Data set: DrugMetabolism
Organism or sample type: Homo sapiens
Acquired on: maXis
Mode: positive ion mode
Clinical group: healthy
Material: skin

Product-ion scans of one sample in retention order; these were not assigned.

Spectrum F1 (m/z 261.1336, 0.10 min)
142.9344 999
145.1186 642
237.9043 750

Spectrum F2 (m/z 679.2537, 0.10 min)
337.1061 392
338.1103 133
338.4151 37
365.1356 999
366.1356 170
366.1748 39
367.1358 25
449.4392 26
496.9990 42
499.9635 33
500.8282 24
570.9554 33
586.3905 29
593.4346 26
619.9342 33
622.9684 25
654.6765 26
677.1329 28

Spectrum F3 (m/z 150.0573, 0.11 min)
105.0281 920
105.0666 219
128.9828 202
129.0471 333
150.0608 999

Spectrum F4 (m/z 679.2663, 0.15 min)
163.0747 49
337.1064 407
337.1486 46
338.1117 226
339.1020 36
365.1361 999
366.1377 240
384.8767 32
391.0614 34
399.9594 36
417.0745 38
448.8578 40
459.0825 49
486.9493 55
543.0483 36
600.2512 51
625.0323 34
637.3453 34

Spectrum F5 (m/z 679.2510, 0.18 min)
215.8581 47
337.1051 641
338.1086 190
340.9991 57
361.2184 43
365.1366 999
365.1891 80
366.1079 51
366.1349 297
366.1679 53
389.0938 43
503.0056 41
517.7056 55
518.8536 65
534.3929 61
541.0165 55
561.4302 57
631.0328 51

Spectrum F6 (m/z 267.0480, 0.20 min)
144.0531 107
149.0563 100
183.9580 111
184.9640 114
192.8875 104
198.9639 107
200.9181 138
202.9722 166
218.9801 187
219.9825 999
220.9786 308
221.9743 104
236.2072 118
241.9972 107
247.9520 104
260.9282 601
261.9711 162
262.9205 187

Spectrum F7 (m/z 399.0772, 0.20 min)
149.0529 95
161.9794 85
179.0018 88
197.0126 120
214.9171 90
216.9521 78
234.9690 150
250.9357 120
267.0518 217
274.9396 136
285.0641 81
295.0503 92
337.1096 168
360.9530 104
371.0800 81
389.0932 145
396.8922 83
399.0764 999

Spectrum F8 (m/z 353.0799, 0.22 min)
106.9473 94
132.9627 104
161.0233 77
191.0399 183
209.0515 75
216.0157 100
219.0245 187
234.9540 112
245.0530 94
262.9425 77
263.0591 77
264.0785 202
272.0652 999
281.0728 94
288.9200 90
291.9331 85
340.0233 92
353.0840 935

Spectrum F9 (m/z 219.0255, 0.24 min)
84.0772 33
102.0526 42
104.1037 999
118.0821 39
126.0479 32
130.0865 39
132.9538 30
142.9679 33
151.0378 36
158.9703 45
177.0057 128
181.0407 51
191.0382 57
200.0446 124
200.1127 59
201.0946 35
217.0657 36
219.0258 866

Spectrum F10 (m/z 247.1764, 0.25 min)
85.0264 12
111.0214 12
112.0834 66
118.0825 999
119.0865 79
130.0945 522
131.1017 29
140.0647 52
155.0243 31
156.0352 97
161.0254 15
163.0586 14
188.1008 16
191.0383 81
200.0428 231
209.0464 49
229.1641 12
247.1756 255

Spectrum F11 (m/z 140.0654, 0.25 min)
93.0400 49
95.0550 17
95.0788 14
112.0287 32
114.0862 91
117.0425 17
121.0367 188
122.0389 40
137.0260 27
140.0658 999

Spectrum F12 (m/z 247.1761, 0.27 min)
112.0862 67
118.0817 999
119.0901 134
130.0933 654
140.0696 45
143.1800 56
145.0501 44
155.0275 78
156.0361 118
165.0480 48
170.0309 85
181.8063 44
191.0387 171
200.0437 423
208.7946 40
209.0438 40
217.1227 55
247.1735 144
